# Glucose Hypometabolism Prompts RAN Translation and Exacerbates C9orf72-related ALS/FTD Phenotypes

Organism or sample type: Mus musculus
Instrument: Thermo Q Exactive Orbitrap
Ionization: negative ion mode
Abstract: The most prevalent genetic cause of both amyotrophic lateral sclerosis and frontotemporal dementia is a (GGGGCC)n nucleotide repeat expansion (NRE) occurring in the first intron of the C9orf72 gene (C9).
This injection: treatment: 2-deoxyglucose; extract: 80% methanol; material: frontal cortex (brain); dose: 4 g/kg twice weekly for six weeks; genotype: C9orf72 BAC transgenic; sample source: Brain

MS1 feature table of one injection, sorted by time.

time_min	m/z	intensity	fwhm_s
11.84	845.107	3.3e4	5
11.84	133.052	3.1e4	13
11.84	171.020	2.8e4	11
11.86	275.125	3.4e5	11
11.86	122.025	2.2e5	10
11.86	171.103	7.1e4	30
11.86	441.068	5.7e4	10
11.86	115.015	3.8e4	32
11.86	150.056	3.8e4	19
11.86	158.127	3.4e4	13
11.86	134.025	3.3e4	9
11.86	167.046	3.3e4	11
11.86	257.176	3.2e4	10
11.86	407.107	3.1e4	5
11.86	416.144	2.9e4	5
11.88	378.109	2.4e5	11
11.88	217.989	2.1e5	13
11.88	172.958	1.9e5	21
11.88	99.045	1.7e5	11
11.88	266.088	1.4e5	15
11.88	260.088	1.2e5	10
11.88	140.019	9.6e4	11
11.88	337.078	9.3e4	10
11.88	560.080	8.3e4	11
11.88	157.087	7.7e4	23
11.88	102.028	6.7e4	32
11.88	175.988	5.2e4	11
11.88	169.098	4.6e4	21
11.88	298.001	4.6e4	13
11.88	130.040	3.6e4	19
11.88	159.103	3.4e4	17
11.88	87.045	3.3e4	11
11.88	122.976	3.3e4	6
11.88	140.023	3.2e4	5
11.88	317.110	2.8e4	7
11.88	88.012	2.8e4	15
11.90	258.038	3.6e5	10
11.90	170.997	1.5e5	25
11.90	133.014	9.8e4	25
11.90	353.073	8.4e4	7
